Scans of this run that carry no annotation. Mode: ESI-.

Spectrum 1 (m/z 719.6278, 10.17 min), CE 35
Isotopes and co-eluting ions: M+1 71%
mz & RA \\
84.0089 & 206 \\
87.9358 & 114 \\
90.9324 & 115 \\
145.9688 & 108 \\
156.9715 & 122 \\
302.0209 & 118 \\
364.8718 & 122 \\
428.0334 & 116 \\
557.6540 & 107 \\
627.5227 & 524 \\
634.6166 & 187 \\
655.5522 & 261 \\
673.3622 & 145 \\
673.5648 & 999 \\

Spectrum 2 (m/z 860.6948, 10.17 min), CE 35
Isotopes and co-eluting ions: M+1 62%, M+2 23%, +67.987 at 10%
mz & RA \\
254.2470 & 80 \\
296.2578 & 101 \\
322.2734 & 31 \\
338.2692 & 22 \\
455.3877 & 22 \\
467.3863 & 29 \\
796.6791 & 74 \\
814.6897 & 999 \\

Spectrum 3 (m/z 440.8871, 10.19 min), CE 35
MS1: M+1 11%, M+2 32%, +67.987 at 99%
mz & RA \\
73.9490 & 49 \\
146.9604 & 353 \\
174.9552 & 999 \\
304.9127 & 831 \\
382.7317 & 47 \\
391.2995 & 44 \\

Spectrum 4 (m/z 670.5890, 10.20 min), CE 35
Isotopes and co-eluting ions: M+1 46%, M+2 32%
mz & RA \\
84.0379 & 96 \\
90.8787 & 87 \\
107.0632 & 89 \\
162.1443 & 84 \\
180.0616 & 83 \\
277.1998 & 83 \\
292.1776 & 90 \\
304.9142 & 91 \\
308.9550 & 85 \\
322.0626 & 92 \\
355.3858 & 81 \\
540.9719 & 92 \\
670.5895 & 999 \\

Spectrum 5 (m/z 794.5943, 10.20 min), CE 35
mz & RA \\
87.0366 & 55 \\
100.9329 & 868 \\
107.8430 & 70 \\
108.9815 & 74 \\
108.9867 & 85 \\
115.9200 & 479 \\
139.9794 & 115 \\
158.9745 & 999 \\
218.0589 & 114 \\
244.8869 & 121 \\
374.9289 & 116 \\
389.8892 & 112 \\
498.7372 & 139 \\
731.3010 & 136 \\

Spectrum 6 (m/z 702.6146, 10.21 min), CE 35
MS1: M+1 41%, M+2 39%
mz & RA \\
234.1759 & 97 \\
319.1371 & 96 \\
397.4669 & 86 \\
506.7075 & 93 \\
533.6878 & 88 \\
541.2475 & 100 \\
555.0182 & 84 \\
702.6178 & 999 \\

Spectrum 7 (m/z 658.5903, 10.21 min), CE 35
mz & RA \\
146.8992 & 29 \\
169.9392 & 28 \\
223.0766 & 29 \\
375.2370 & 151 \\
375.2600 & 27 \\
462.2844 & 98 \\
469.2182 & 26 \\
480.2953 & 999 \\
522.3413 & 36 \\
594.3821 & 39 \\
609.6363 & 27 \\
612.3919 & 708 \\
621.5950 & 26 \\
648.9041 & 28 \\

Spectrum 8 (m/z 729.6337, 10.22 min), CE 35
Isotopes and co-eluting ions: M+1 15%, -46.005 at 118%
mz & RA \\
87.0353 & 966 \\
98.0578 & 904 \\
115.0769 & 883 \\
155.8842 & 915 \\
363.7456 & 904 \\
442.8359 & 999 \\
692.3042 & 977 \\

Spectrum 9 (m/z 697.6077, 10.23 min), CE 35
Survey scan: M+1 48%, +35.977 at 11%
mz & RA \\
210.2616 & 936 \\
345.6514 & 893 \\
572.1503 & 978 \\
605.9672 & 869 \\
691.3420 & 999 \\

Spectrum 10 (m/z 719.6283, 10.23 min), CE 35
mz & RA \\
170.9691 & 150 \\
254.1670 & 143 \\
259.1890 & 180 \\
300.2249 & 157 \\
373.9416 & 148 \\
537.7369 & 176 \\
623.5446 & 197 \\
627.5230 & 895 \\
632.5714 & 139 \\
673.5644 & 999 \\

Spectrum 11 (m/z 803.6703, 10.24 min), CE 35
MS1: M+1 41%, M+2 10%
mz & RA \\
236.0060 & 432 \\
248.7356 & 542 \\
265.1851 & 450 \\
321.9402 & 413 \\
369.3159 & 520 \\
396.0626 & 516 \\
399.0492 & 451 \\
532.8151 & 570 \\
625.5027 & 999 \\
689.8190 & 521 \\
757.6021 & 781 \\

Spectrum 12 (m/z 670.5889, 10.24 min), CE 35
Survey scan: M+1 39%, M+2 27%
mz & RA \\
83.8688 & 383 \\
92.0127 & 285 \\
152.8328 & 270 \\
209.2008 & 319 \\
220.2201 & 352 \\
517.4221 & 364 \\
590.0422 & 401 \\
670.5905 & 999 \\

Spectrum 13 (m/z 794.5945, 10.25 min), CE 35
mz & RA \\
100.9330 & 832 \\
115.9200 & 999 \\
116.9173 & 318 \\
120.0009 & 317 \\
127.9916 & 350 \\
136.0748 & 336 \\
150.8358 & 385 \\
150.9789 & 327 \\
158.9746 & 509 \\
309.8012 & 480 \\
320.7254 & 482 \\
333.8976 & 425 \\
367.6847 & 442 \\

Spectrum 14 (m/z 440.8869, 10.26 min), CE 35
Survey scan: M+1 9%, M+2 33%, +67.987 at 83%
mz & RA \\
146.9604 & 310 \\
155.9816 & 46 \\
157.8100 & 43 \\
158.9996 & 49 \\
171.1131 & 46 \\
174.9552 & 999 \\
188.9025 & 48 \\
189.8288 & 40 \\
193.1278 & 49 \\
216.9259 & 50 \\
248.9229 & 50 \\
304.9126 & 975 \\
421.2325 & 51 \\

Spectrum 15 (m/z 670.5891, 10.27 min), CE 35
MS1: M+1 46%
mz & RA \\
83.9808 & 859 \\
102.1008 & 889 \\
203.1233 & 899 \\
282.7012 & 934 \\
495.4265 & 999 \\
496.9009 & 877 \\
642.1605 & 898 \\

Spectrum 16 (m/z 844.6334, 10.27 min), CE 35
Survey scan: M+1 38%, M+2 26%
mz & RA \\
102.9561 & 999 \\
104.8936 & 426 \\
164.1785 & 627 \\
164.9264 & 659 \\
290.1388 & 745 \\
334.1497 & 707 \\
398.4475 & 755 \\
402.7259 & 810 \\

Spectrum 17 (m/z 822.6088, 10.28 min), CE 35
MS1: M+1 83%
mz & RA \\
89.0707 & 333 \\
98.9296 & 378 \\
100.8611 & 444 \\
164.0995 & 623 \\
186.9198 & 685 \\
191.7871 & 687 \\
206.0589 & 733 \\
242.7762 & 637 \\
277.0820 & 691 \\
287.0258 & 731 \\
287.2727 & 701 \\
295.9131 & 999 \\
324.8188 & 733 \\

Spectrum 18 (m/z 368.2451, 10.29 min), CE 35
mz & RA \\
65.9157 & 257 \\
130.8670 & 285 \\
199.0444 & 325 \\
224.0766 & 712 \\
296.0970 & 598 \\
324.0913 & 999 \\

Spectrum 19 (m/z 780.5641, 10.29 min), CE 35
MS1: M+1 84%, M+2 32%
mz & RA \\
94.9053 & 108 \\
114.1010 & 132 \\
117.1360 & 171 \\
181.9822 & 192 \\
231.1058 & 210 \\
270.3398 & 247 \\
304.9118 & 597 \\
361.1999 & 275 \\
454.0124 & 206 \\
603.3505 & 230 \\
658.6402 & 259 \\
730.7609 & 257 \\
742.6819 & 999 \\

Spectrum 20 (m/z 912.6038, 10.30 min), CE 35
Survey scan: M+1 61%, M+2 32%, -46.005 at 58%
mz & RA \\
111.0959 & 34 \\
111.9275 & 34 \\
121.8913 & 30 \\
186.9303 & 43 \\
213.2071 & 44 \\
240.7898 & 44 \\
326.2948 & 50 \\
404.4454 & 45 \\
484.9654 & 50 \\
521.1823 & 47 \\
727.1946 & 59 \\
759.5216 & 79 \\
776.5463 & 296 \\
866.5970 & 999 \\

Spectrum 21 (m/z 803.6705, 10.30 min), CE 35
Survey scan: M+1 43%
mz & RA \\
121.9630 & 286 \\
134.9074 & 312 \\
146.8111 & 292 \\
184.2131 & 342 \\
205.9385 & 371 \\
223.9011 & 348 \\
236.9191 & 326 \\
257.1907 & 361 \\
294.7414 & 380 \\
414.9297 & 403 \\
465.9240 & 401 \\
625.5022 & 999 \\
757.5994 & 597 \\
760.5072 & 399 \\

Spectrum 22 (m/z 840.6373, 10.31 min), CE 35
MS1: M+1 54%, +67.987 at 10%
mz & RA \\
116.0499 & 29 \\
338.2836 & 73 \\
356.3226 & 21 \\
383.1018 & 21 \\
455.3407 & 999 \\
687.4877 & 30 \\
776.5462 & 124 \\
794.5579 & 347 \\

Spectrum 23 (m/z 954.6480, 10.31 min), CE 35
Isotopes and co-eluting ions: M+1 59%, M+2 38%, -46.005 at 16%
mz & RA \\
98.8726 & 22 \\
105.0983 & 26 \\
109.8882 & 25 \\
109.9819 & 28 \\
110.9213 & 26 \\
218.2094 & 42 \\
271.0657 & 58 \\
354.3728 & 43 \\
379.9718 & 40 \\
777.5424 & 403 \\
819.5821 & 175 \\
891.6307 & 53 \\
909.6460 & 999 \\
909.7392 & 72 \\

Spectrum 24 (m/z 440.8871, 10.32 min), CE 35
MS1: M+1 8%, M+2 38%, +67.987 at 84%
mz & RA \\
83.9647 & 41 \\
112.0804 & 52 \\
129.1124 & 42 \\
146.9604 & 384 \\
160.0914 & 47 \\
174.9552 & 963 \\
187.0045 & 44 \\
197.2519 & 48 \\
228.9672 & 48 \\
304.9125 & 999 \\
352.1541 & 53 \\
432.0656 & 51 \\

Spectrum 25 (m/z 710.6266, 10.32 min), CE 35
mz & RA \\
124.9431 & 737 \\
127.8728 & 886 \\
130.0549 & 788 \\
180.9677 & 816 \\
205.8549 & 802 \\
226.9721 & 746 \\
267.2326 & 999 \\
290.7374 & 781 \\
304.9853 & 786 \\
308.0201 & 806 \\
356.0110 & 769 \\
470.5329 & 863 \\
497.4319 & 820 \\
664.6263 & 842 \\

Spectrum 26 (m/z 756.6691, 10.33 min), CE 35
mz & RA \\
306.7219 & 45 \\
351.3608 & 87 \\
364.3075 & 41 \\
393.2815 & 51 \\
397.3647 & 74 \\
418.0322 & 46 \\
466.5537 & 50 \\
534.5901 & 47 \\
577.3561 & 81 \\
578.3589 & 204 \\
620.4062 & 94 \\
648.1880 & 52 \\
710.4578 & 394 \\
710.6644 & 999 \\

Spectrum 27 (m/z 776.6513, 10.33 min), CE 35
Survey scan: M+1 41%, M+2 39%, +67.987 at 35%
mz & RA \\
107.9985 & 74 \\
120.1502 & 88 \\
146.1268 & 106 \\
185.8837 & 106 \\
219.8642 & 134 \\
224.1098 & 119 \\
403.3224 & 142 \\
463.3052 & 138 \\
581.4254 & 144 \\
599.4869 & 703 \\
654.7243 & 140 \\
731.5834 & 498 \\
741.6777 & 999 \\

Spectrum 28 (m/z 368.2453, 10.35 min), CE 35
mz & RA \\
83.9544 & 248 \\
184.1665 & 266 \\
191.0965 & 256 \\
224.0760 & 630 \\
296.0961 & 450 \\
324.0915 & 999 \\
340.3610 & 287 \\

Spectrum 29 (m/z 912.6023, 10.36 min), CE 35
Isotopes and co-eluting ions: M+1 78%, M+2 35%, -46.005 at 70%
mz & RA \\
103.8736 & 23 \\
103.9361 & 23 \\
114.8606 & 23 \\
125.1393 & 28 \\
154.1526 & 30 \\
468.0034 & 43 \\
501.4525 & 39 \\
584.3350 & 44 \\
745.5089 & 85 \\
759.5264 & 75 \\
776.5472 & 229 \\
782.1978 & 40 \\
866.5970 & 999 \\

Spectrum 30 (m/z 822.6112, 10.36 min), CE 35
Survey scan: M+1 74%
mz & RA \\
101.0375 & 410 \\
113.8799 & 653 \\
162.9432 & 675 \\
233.0584 & 822 \\
411.0898 & 862 \\
469.0744 & 999 \\
544.7863 & 857 \\

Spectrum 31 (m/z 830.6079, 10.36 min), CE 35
mz & RA \\
90.0917 & 384 \\
95.9742 & 544 \\
97.9651 & 487 \\
112.9849 & 653 \\
143.8299 & 677 \\
184.8150 & 832 \\
257.2545 & 907 \\
349.8844 & 888 \\
359.2289 & 917 \\
369.0173 & 908 \\
484.7120 & 957 \\
618.9894 & 999 \\

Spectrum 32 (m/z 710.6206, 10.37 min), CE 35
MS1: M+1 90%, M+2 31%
mz & RA \\
97.8855 & 974 \\
138.0616 & 851 \\
168.9186 & 785 \\
403.0273 & 875 \\
414.3162 & 999 \\
568.6183 & 887 \\

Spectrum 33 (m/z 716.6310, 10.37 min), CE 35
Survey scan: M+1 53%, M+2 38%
mz & RA \\
153.0196 & 128 \\
164.1964 & 117 \\
177.8382 & 110 \\
186.9594 & 111 \\
315.6567 & 112 \\
346.8678 & 117 \\
350.8452 & 108 \\
377.3390 & 137 \\
453.9142 & 111 \\
573.7701 & 130 \\
716.6351 & 999 \\

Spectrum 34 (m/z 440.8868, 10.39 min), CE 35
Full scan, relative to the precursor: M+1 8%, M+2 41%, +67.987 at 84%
mz & RA \\
79.9322 & 38 \\
82.9393 & 51 \\
118.8497 & 46 \\
146.9606 & 303 \\
148.9694 & 40 \\
167.0358 & 40 \\
174.9552 & 933 \\
175.8954 & 46 \\
177.8333 & 41 \\
181.0848 & 38 \\
184.0147 & 38 \\
304.9125 & 999 \\

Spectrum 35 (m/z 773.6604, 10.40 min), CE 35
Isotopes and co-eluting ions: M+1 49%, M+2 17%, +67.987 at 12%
mz & RA \\
110.0201 & 104 \\
123.1657 & 106 \\
125.0603 & 112 \\
174.9555 & 155 \\
235.9376 & 165 \\
304.9136 & 213 \\
352.8059 & 190 \\
404.0614 & 148 \\
411.2912 & 170 \\
552.9529 & 171 \\
594.3792 & 178 \\
596.3317 & 186 \\
596.3823 & 999 \\
728.4800 & 643 \\

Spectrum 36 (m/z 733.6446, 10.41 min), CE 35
mz & RA \\
84.0086 & 130 \\
149.0165 & 75 \\
160.7984 & 83 \\
163.8481 & 77 \\
223.1601 & 83 \\
224.9899 & 76 \\
226.8623 & 87 \\
398.2515 & 94 \\
462.3074 & 152 \\
627.5187 & 999 \\
648.6283 & 296 \\
669.5692 & 161 \\
687.4304 & 241 \\
687.5759 & 917 \\

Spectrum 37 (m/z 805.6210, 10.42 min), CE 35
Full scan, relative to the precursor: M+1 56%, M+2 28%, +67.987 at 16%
mz & RA \\
100.9330 & 704 \\
115.9200 & 406 \\
158.9746 & 999 \\
198.1254 & 40 \\
220.9677 & 35 \\
237.1411 & 42 \\
248.3038 & 42 \\
387.8188 & 42 \\
403.2022 & 45 \\
408.7640 & 38 \\
628.5223 & 238 \\
629.5204 & 318 \\
630.5224 & 613 \\
762.6176 & 672 \\

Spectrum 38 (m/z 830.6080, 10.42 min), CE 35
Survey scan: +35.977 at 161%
mz & RA \\
89.9412 & 81 \\
93.9773 & 100 \\
99.9227 & 110 \\
109.1061 & 110 \\
112.9849 & 999 \\
121.9700 & 112 \\
284.7384 & 155 \\
293.0991 & 170 \\
300.8214 & 158 \\
311.9499 & 185 \\
314.9780 & 167 \\
515.8702 & 206 \\
619.6407 & 184 \\

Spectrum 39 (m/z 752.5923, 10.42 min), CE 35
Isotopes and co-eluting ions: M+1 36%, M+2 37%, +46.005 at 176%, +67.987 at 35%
mz & RA \\
86.8687 & 167 \\
96.9041 & 218 \\
102.9561 & 999 \\
112.9847 & 240 \\
145.0516 & 271 \\
188.7718 & 276 \\
196.8923 & 298 \\
284.2130 & 335 \\
332.7467 & 359 \\
411.2601 & 393 \\
447.1310 & 338 \\
533.5087 & 370 \\
706.5025 & 453 \\
706.6736 & 515 \\

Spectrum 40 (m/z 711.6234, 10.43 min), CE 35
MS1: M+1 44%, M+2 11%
mz & RA \\
186.1563 & 851 \\
196.8715 & 929 \\
337.3488 & 999 \\
355.8993 & 906 \\
403.3254 & 898 \\
589.0009 & 964 \\
648.5934 & 923 \\
677.0428 & 937 \\

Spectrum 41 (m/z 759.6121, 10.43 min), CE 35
mz & RA \\
100.9764 & 41 \\
106.0591 & 49 \\
112.9851 & 146 \\
113.9571 & 39 \\
157.8986 & 60 \\
216.8814 & 71 \\
279.2323 & 68 \\
297.8438 & 66 \\
373.4001 & 70 \\
390.7321 & 74 \\
391.3220 & 62 \\
627.5195 & 201 \\
679.6133 & 91 \\
713.6739 & 999 \\

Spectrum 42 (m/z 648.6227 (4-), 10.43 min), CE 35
mz & RA \\
173.3997 & 146 \\
173.4088 & 812 \\
220.8318 & 73 \\
337.9790 & 78 \\
349.3466 & 90 \\
392.3876 & 228 \\
480.2948 & 110 \\
528.1415 & 95 \\
612.3904 & 100 \\
618.6168 & 167 \\
648.6275 & 999 \\
1474.3776 & 116 \\
1601.6699 & 100 \\
1602.5316 & 95 \\

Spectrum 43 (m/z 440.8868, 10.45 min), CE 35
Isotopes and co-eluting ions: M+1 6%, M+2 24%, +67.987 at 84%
mz & RA \\
74.1013 & 41 \\
111.0978 & 44 \\
146.9604 & 325 \\
154.8679 & 46 \\
174.9552 & 905 \\
288.1614 & 42 \\
295.9912 & 44 \\
297.7547 & 50 \\
304.9127 & 999 \\
386.4734 & 45 \\

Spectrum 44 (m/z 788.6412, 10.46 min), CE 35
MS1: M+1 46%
mz & RA \\
86.8723 & 25 \\
96.9595 & 114 \\
99.1057 & 28 \\
100.8531 & 33 \\
112.9852 & 41 \\
120.0730 & 40 \\
139.0062 & 999 \\
190.1071 & 46 \\
206.1014 & 54 \\
432.8476 & 49 \\
527.3304 & 47 \\

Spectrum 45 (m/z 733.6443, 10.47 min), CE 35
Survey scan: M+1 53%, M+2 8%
mz & RA \\
84.0085 & 247 \\
111.9552 & 72 \\
124.0190 & 84 \\
158.8101 & 79 \\
272.8069 & 108 \\
392.3867 & 138 \\
465.2855 & 122 \\
597.3813 & 108 \\
627.5184 & 999 \\
648.6277 & 548 \\
687.4316 & 161 \\
687.5759 & 842 \\

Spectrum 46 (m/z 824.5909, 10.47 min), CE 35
mz & RA \\
112.9849 & 512 \\
120.9941 & 92 \\
131.1559 & 86 \\
146.9604 & 733 \\
174.9550 & 999 \\
182.2254 & 98 \\
186.8671 & 93 \\
195.1783 & 93 \\
197.9176 & 122 \\
200.2261 & 104 \\
304.8102 & 108 \\
688.4875 & 121 \\
773.9132 & 111 \\
778.5363 & 888 \\

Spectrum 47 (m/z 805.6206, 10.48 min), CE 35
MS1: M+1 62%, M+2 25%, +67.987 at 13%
mz & RA \\
100.9330 & 895 \\
115.9200 & 454 \\
158.9746 & 999 \\
451.7234 & 50 \\
627.5164 & 66 \\
628.5211 & 317 \\
629.5220 & 411 \\
630.5221 & 726 \\
672.5301 & 57 \\
739.5977 & 47 \\
744.6055 & 61 \\
762.4246 & 59 \\
762.6176 & 798 \\
790.3035 & 55 \\

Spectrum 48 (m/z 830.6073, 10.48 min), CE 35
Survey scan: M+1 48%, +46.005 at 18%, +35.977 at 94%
mz & RA \\
106.0197 & 111 \\
109.0394 & 86 \\
112.9849 & 999 \\
138.9721 & 131 \\
153.9206 & 140 \\
153.9493 & 126 \\
177.9373 & 151 \\
194.2011 & 182 \\
230.1747 & 154 \\
249.2929 & 185 \\
517.2632 & 180 \\
530.1312 & 181 \\

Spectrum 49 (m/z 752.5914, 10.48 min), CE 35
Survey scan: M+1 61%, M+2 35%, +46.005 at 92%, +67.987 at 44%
mz & RA \\
90.0578 & 129 \\
92.9536 & 141 \\
102.9562 & 999 \\
133.8274 & 216 \\
138.1323 & 178 \\
139.0064 & 218 \\
172.9948 & 261 \\
191.2168 & 209 \\
206.9784 & 195 \\
331.2901 & 315 \\
570.2851 & 297 \\
706.4963 & 454 \\

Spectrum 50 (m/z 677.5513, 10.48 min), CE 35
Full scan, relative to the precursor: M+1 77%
mz & RA \\
177.0807 & 18 \\
184.1234 & 24 \\
231.9573 & 16 \\
239.9817 & 15 \\
251.1154 & 19 \\
270.8273 & 20 \\
275.8394 & 19 \\
358.7069 & 17 \\
365.2475 & 60 \\
389.2462 & 25 \\
398.4428 & 18 \\
444.4779 & 20 \\
677.5492 & 999 \\

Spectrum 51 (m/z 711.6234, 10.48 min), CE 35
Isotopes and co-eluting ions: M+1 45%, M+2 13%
mz & RA \\
162.1165 & 768 \\
254.2334 & 841 \\
296.8326 & 803 \\
332.0249 & 767 \\
425.3148 & 987 \\
455.8101 & 860 \\
474.5186 & 874 \\
509.1006 & 999 \\

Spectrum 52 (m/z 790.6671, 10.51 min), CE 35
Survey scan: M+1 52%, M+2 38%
mz & RA \\
118.0502 & 42 \\
130.0500 & 49 \\
295.2621 & 30 \\
402.3202 & 142 \\
403.3236 & 134 \\
627.5167 & 69 \\
655.5496 & 173 \\
699.5575 & 32 \\
745.5982 & 133 \\
755.6132 & 22 \\
755.6931 & 999 \\
755.7731 & 31 \\

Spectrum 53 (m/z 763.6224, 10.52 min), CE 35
mz & RA \\
112.9846 & 23 \\
609.5077 & 34 \\
627.5182 & 999 \\
699.5584 & 32 \\
701.5372 & 79 \\
717.5681 & 559 \\

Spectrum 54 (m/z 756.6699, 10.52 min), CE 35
mz & RA \\
93.0266 & 22 \\
99.1355 & 22 \\
119.1229 & 24 \\
152.1413 & 32 \\
316.1700 & 34 \\
337.3444 & 90 \\
383.3514 & 96 \\
394.2582 & 40 \\
577.3594 & 48 \\
578.3585 & 259 \\
620.4035 & 75 \\
677.2545 & 43 \\
710.4572 & 310 \\
710.6643 & 999 \\

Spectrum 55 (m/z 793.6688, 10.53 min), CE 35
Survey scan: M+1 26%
mz & RA \\
118.0504 & 64 \\
402.3184 & 90 \\
403.3249 & 112 \\
452.6992 & 68 \\
452.9282 & 57 \\
496.9601 & 61 \\
605.8431 & 66 \\
657.5533 & 174 \\
663.8626 & 60 \\
700.1957 & 58 \\
747.6038 & 156 \\
755.6936 & 999 \\
757.6968 & 189 \\
793.6650 & 118 \\

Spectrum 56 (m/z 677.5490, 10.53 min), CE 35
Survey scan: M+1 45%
mz & RA \\
81.8763 & 7 \\
111.8802 & 7 \\
141.0861 & 8 \\
150.9592 & 7 \\
267.2673 & 8 \\
305.1891 & 9 \\
323.1326 & 8 \\
338.7778 & 7 \\
338.8888 & 8 \\
365.2469 & 35 \\
389.2464 & 34 \\
425.2670 & 10 \\
677.5488 & 999 \\

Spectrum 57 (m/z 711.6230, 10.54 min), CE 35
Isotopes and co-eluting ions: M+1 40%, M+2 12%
mz & RA \\
158.1211 & 836 \\
160.9728 & 922 \\
177.8943 & 751 \\
243.9119 & 872 \\
310.8498 & 757 \\
489.8627 & 821 \\
502.7627 & 999 \\
517.3265 & 900 \\
552.7797 & 833 \\
665.6668 & 898 \\

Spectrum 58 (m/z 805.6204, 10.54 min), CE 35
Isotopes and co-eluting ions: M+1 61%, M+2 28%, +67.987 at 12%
mz & RA \\
100.9330 & 169 \\
104.0372 & 45 \\
115.9202 & 98 \\
120.9354 & 43 \\
158.9747 & 199 \\
180.8210 & 55 \\
521.8988 & 62 \\
627.5178 & 69 \\
628.5207 & 563 \\
629.5211 & 583 \\
630.5215 & 999 \\
732.5743 & 65 \\
762.4256 & 91 \\
762.6183 & 841 \\

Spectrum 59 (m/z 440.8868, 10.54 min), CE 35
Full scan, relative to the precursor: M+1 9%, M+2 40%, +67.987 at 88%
mz & RA \\
68.0783 & 44 \\
96.0266 & 39 \\
114.1428 & 37 \\
146.9604 & 279 \\
174.9552 & 995 \\
203.8675 & 37 \\
228.0780 & 40 \\
265.0649 & 43 \\
304.9127 & 999 \\
400.9825 & 41 \\

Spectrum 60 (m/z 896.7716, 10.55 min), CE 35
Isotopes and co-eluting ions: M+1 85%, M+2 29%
mz & RA \\
160.0244 & 135 \\
192.1098 & 126 \\
194.7701 & 140 \\
308.2944 & 596 \\
353.8284 & 126 \\
368.8177 & 130 \\
405.4023 & 146 \\
482.2704 & 135 \\
489.2874 & 144 \\
543.4791 & 302 \\
610.0325 & 144 \\
747.3376 & 181 \\
850.5751 & 452 \\
896.7697 & 999 \\

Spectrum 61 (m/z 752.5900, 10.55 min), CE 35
mz & RA \\
103.9664 & 423 \\
112.9849 & 585 \\
121.1470 & 526 \\
139.0063 & 636 \\
139.9826 & 604 \\
155.9899 & 626 \\
174.1889 & 645 \\
190.8059 & 631 \\
425.7977 & 696 \\
548.6207 & 729 \\
690.8879 & 727 \\
706.4986 & 999 \\
724.6890 & 962 \\

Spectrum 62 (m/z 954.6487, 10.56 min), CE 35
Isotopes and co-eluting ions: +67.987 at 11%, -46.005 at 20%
mz & RA \\
100.0490 & 23 \\
115.8524 & 35 \\
123.0455 & 46 \\
152.0646 & 41 \\
422.7484 & 46 \\
564.8865 & 50 \\
585.1289 & 50 \\
649.3563 & 60 \\
777.5422 & 391 \\
819.5828 & 160 \\
891.6182 & 57 \\
906.1491 & 59 \\
909.6462 & 999 \\

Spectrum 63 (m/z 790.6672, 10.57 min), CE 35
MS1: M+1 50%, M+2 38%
mz & RA \\
118.0502 & 49 \\
130.0501 & 58 \\
232.9720 & 26 \\
295.2617 & 42 \\
348.8511 & 26 \\
393.1913 & 25 \\
402.3203 & 190 \\
504.1107 & 25 \\
744.3981 & 64 \\
754.6897 & 999 \\
790.6661 & 132 \\

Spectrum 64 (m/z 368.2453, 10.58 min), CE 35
mz & RA \\
62.9054 & 232 \\
167.8359 & 226 \\
173.0575 & 186 \\
224.0756 & 390 \\
238.0926 & 200 \\
246.9130 & 198 \\
282.2719 & 261 \\
296.0972 & 429 \\
324.0919 & 999 \\

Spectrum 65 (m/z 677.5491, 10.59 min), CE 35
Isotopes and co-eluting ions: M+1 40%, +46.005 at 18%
mz & RA \\
96.0948 & 33 \\
180.9422 & 31 \\
209.8549 & 38 \\
235.8932 & 34 \\
365.2469 & 37 \\
389.2490 & 37 \\
434.0364 & 33 \\
546.4434 & 31 \\
677.5495 & 999 \\

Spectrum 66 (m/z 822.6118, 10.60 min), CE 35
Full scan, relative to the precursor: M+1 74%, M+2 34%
mz & RA \\
96.9777 & 380 \\
100.9329 & 774 \\
136.0953 & 394 \\
158.9743 & 999 \\
159.1531 & 478 \\
170.9855 & 539 \\
187.1706 & 499 \\
236.8582 & 601 \\
322.7324 & 569 \\
333.9713 & 645 \\
355.2757 & 607 \\
485.6644 & 638 \\
667.6640 & 567 \\
730.4783 & 655 \\

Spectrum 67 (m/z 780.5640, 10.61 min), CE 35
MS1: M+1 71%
mz & RA \\
98.1273 & 554 \\
104.0066 & 561 \\
104.1314 & 522 \\
122.1005 & 698 \\
148.1809 & 735 \\
148.8065 & 779 \\
215.9029 & 919 \\
248.7562 & 962 \\
275.2496 & 956 \\
428.3475 & 999 \\

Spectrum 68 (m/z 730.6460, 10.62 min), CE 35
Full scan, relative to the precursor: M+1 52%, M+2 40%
mz & RA \\
155.8794 & 80 \\
336.9765 & 71 \\
341.1576 & 57 \\
462.2881 & 719 \\
493.4637 & 66 \\
545.9281 & 68 \\
552.3385 & 822 \\
552.3793 & 67 \\
594.3860 & 638 \\
655.1970 & 63 \\
684.4360 & 999 \\
730.6514 & 558 \\

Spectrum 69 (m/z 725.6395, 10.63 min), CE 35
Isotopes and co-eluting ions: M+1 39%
mz & RA \\
105.0295 & 999 \\
255.9262 & 967 \\
290.8331 & 945 \\
300.1331 & 833 \\
470.6611 & 937 \\
674.9946 & 980 \\
691.5951 & 963 \\

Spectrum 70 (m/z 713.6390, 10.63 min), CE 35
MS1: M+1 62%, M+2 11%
mz & RA \\
134.9616 & 565 \\
176.9654 & 531 \\
177.7870 & 605 \\
191.0805 & 528 \\
306.0491 & 607 \\
307.9485 & 580 \\
388.2379 & 578 \\
416.9966 & 562 \\
535.3161 & 737 \\
577.3612 & 999 \\
667.4099 & 700 \\

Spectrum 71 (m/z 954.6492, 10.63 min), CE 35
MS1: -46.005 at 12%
mz & RA \\
106.0365 & 31 \\
152.8767 & 41 \\
188.9488 & 44 \\
237.2191 & 41 \\
257.1505 & 40 \\
383.2382 & 47 \\
612.4833 & 45 \\
771.1776 & 50 \\
776.5479 & 63 \\
777.5423 & 384 \\
786.9425 & 51 \\
819.5848 & 147 \\
891.6274 & 66 \\
909.6463 & 999 \\

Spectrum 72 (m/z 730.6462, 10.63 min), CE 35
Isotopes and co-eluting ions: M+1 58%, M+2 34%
mz & RA \\
169.9749 & 228 \\
174.9558 & 317 \\
182.1540 & 260 \\
283.2446 & 391 \\
373.8360 & 257 \\
425.0386 & 303 \\
462.2853 & 358 \\
463.2854 & 377 \\
464.2849 & 414 \\
554.3372 & 572 \\
562.9224 & 262 \\
596.3847 & 281 \\
624.8858 & 277 \\
686.4337 & 999 \\

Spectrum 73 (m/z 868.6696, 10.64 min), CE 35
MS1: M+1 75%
mz & RA \\
115.0924 & 29 \\
116.0498 & 70 \\
138.8551 & 34 \\
157.8415 & 35 \\
173.1316 & 29 \\
316.9478 & 37 \\
331.7993 & 34 \\
338.2845 & 68 \\
372.7328 & 36 \\
455.3412 & 999 \\
483.3726 & 935 \\
585.7077 & 39 \\
593.5036 & 50 \\
822.5843 & 261 \\

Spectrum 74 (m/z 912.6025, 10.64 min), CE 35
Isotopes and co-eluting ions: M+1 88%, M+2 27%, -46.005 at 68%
mz & RA \\
155.1333 & 30 \\
234.9362 & 36 \\
308.2004 & 38 \\
405.2906 & 41 \\
459.4406 & 38 \\
615.8669 & 37 \\
759.5248 & 54 \\
776.5473 & 210 \\
866.5972 & 999 \\
875.4025 & 36 \\

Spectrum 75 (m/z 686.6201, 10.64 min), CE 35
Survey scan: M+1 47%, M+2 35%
mz & RA \\
110.0295 & 260 \\
230.9048 & 242 \\
304.2850 & 218 \\
341.0357 & 214 \\
452.2082 & 244 \\
474.1663 & 251 \\
508.3243 & 895 \\
640.4252 & 478 \\
686.6193 & 999 \\

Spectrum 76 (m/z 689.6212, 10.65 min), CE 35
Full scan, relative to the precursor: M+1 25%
mz & RA \\
86.1227 & 814 \\
93.0176 & 758 \\
122.8908 & 779 \\
194.0393 & 880 \\
266.3160 & 904 \\
267.9796 & 746 \\
283.6917 & 768 \\
581.7381 & 999 \\
654.4343 & 778 \\

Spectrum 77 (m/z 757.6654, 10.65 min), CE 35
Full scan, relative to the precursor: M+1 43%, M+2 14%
mz & RA \\
97.9876 & 25 \\
98.1067 & 28 \\
104.9326 & 30 \\
112.9851 & 54 \\
128.0885 & 33 \\
144.1868 & 34 \\
184.1436 & 38 \\
216.1571 & 42 \\
252.8136 & 43 \\
351.3617 & 69 \\
479.4601 & 46 \\
628.5225 & 125 \\
724.6794 & 999 \\

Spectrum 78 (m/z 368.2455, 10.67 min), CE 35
mz & RA \\
64.0697 & 248 \\
65.0308 & 216 \\
75.8840 & 234 \\
83.9976 & 288 \\
184.8099 & 223 \\
224.0765 & 388 \\
255.9790 & 250 \\
261.3149 & 242 \\
296.0963 & 627 \\
324.0917 & 999 \\
350.3567 & 225 \\

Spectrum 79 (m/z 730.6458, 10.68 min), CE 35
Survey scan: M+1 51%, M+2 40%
mz & RA \\
90.9946 & 71 \\
135.8178 & 69 \\
135.9973 & 71 \\
347.0806 & 77 \\
353.1328 & 76 \\
375.2397 & 88 \\
405.0969 & 79 \\
447.2057 & 82 \\
462.2883 & 999 \\
527.9984 & 94 \\
552.3389 & 775 \\
594.3863 & 567 \\
684.4357 & 803 \\
730.6520 & 651 \\

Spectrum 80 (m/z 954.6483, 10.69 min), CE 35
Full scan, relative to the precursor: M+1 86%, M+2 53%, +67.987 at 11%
mz & RA \\
97.8897 & 20 \\
123.9762 & 28 \\
135.8221 & 34 \\
215.2004 & 45 \\
226.8630 & 43 \\
282.0699 & 40 \\
378.1072 & 43 \\
453.0638 & 48 \\
658.4313 & 44 \\
777.5431 & 363 \\
792.2762 & 43 \\
819.5816 & 206 \\
909.6460 & 999 \\

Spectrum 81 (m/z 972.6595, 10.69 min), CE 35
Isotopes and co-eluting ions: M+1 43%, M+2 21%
mz & RA \\
146.0620 & 59 \\
178.8564 & 61 \\
192.1601 & 67 \\
211.0636 & 67 \\
224.2729 & 69 \\
270.2657 & 67 \\
281.7823 & 71 \\
290.8623 & 65 \\
354.7855 & 73 \\
410.0774 & 73 \\
489.3299 & 71 \\
776.5472 & 352 \\
794.5576 & 999 \\
908.6393 & 244 \\

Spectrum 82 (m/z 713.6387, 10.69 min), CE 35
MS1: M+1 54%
mz & RA \\
165.2167 & 852 \\
182.1978 & 999 \\
197.0885 & 858 \\
247.8820 & 918 \\
263.8980 & 846 \\
280.8949 & 959 \\

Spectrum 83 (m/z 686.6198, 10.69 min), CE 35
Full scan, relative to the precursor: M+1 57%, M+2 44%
mz & RA \\
215.2402 & 241 \\
258.9043 & 249 \\
278.9125 & 261 \\
341.9035 & 243 \\
462.2822 & 295 \\
508.3254 & 999 \\
632.6291 & 268 \\
640.4186 & 457 \\
686.6179 & 509 \\

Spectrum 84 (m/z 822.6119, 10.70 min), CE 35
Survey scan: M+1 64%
mz & RA \\
100.9330 & 999 \\
105.0787 & 541 \\
115.8813 & 511 \\
127.0330 & 670 \\
129.1281 & 530 \\
140.8880 & 592 \\
158.9748 & 843 \\
160.0342 & 705 \\
171.2205 & 692 \\
217.1762 & 783 \\
260.1973 & 799 \\
368.9173 & 793 \\
581.6319 & 978 \\

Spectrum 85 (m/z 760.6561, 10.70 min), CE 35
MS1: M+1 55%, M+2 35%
mz & RA \\
99.0369 & 31 \\
136.1677 & 47 \\
144.0744 & 59 \\
294.8830 & 70 \\
351.3607 & 83 \\
357.7373 & 67 \\
374.1320 & 60 \\
431.7665 & 65 \\
605.1049 & 89 \\
628.5239 & 115 \\
724.6799 & 999 \\
760.6559 & 574 \\

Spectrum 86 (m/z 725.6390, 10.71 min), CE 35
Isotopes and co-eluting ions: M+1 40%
mz & RA \\
132.9363 & 945 \\
192.1759 & 917 \\
559.3566 & 999 \\
572.7141 & 987 \\
716.8015 & 925 \\

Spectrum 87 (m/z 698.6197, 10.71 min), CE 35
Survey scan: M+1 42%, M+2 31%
mz & RA \\
168.0412 & 359 \\
168.2141 & 436 \\
174.9551 & 387 \\
296.8132 & 385 \\
317.7400 & 421 \\
447.1822 & 395 \\
508.3122 & 428 \\
519.9827 & 371 \\
608.1975 & 394 \\
698.6262 & 999 \\

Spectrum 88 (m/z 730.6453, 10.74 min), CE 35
mz & RA \\
226.1741 & 66 \\
235.2846 & 62 \\
299.1274 & 68 \\
375.2410 & 116 \\
447.2816 & 89 \\
462.2883 & 739 \\
480.8114 & 64 \\
517.1563 & 70 \\
552.3392 & 664 \\
594.3863 & 568 \\
684.4365 & 999 \\
730.6503 & 140 \\

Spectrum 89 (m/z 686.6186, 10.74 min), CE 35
mz & RA \\
112.9850 & 527 \\
225.9205 & 529 \\
248.1337 & 512 \\
253.9979 & 680 \\
429.3567 & 600 \\
494.1072 & 575 \\
508.3243 & 878 \\
583.0427 & 606 \\
638.4691 & 611 \\
639.3551 & 613 \\
640.4200 & 999 \\

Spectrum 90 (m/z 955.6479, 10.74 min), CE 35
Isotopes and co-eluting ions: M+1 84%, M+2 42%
mz & RA \\
170.0248 & 50 \\
213.7800 & 43 \\
409.7429 & 47 \\
459.9325 & 49 \\
488.0005 & 44 \\
523.3652 & 46 \\
545.9837 & 45 \\
687.4860 & 60 \\
691.3475 & 48 \\
776.5471 & 61 \\
777.5455 & 400 \\
819.5815 & 201 \\
891.6222 & 65 \\
909.6467 & 999 \\

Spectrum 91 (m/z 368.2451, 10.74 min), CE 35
mz & RA \\
74.0569 & 303 \\
174.1938 & 335 \\
186.8831 & 401 \\
199.0446 & 617 \\
224.0760 & 334 \\
296.0961 & 466 \\
324.0916 & 999 \\

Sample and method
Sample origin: Homo sapiens
MS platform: Obitrap ID-X Tribrid
Clinical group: deceased body donor
Method: HILIC, negative ESI, metabolomics
Time: 834 days post-mortem
Decomposition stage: Skeletonised
Material: tibial bone
Data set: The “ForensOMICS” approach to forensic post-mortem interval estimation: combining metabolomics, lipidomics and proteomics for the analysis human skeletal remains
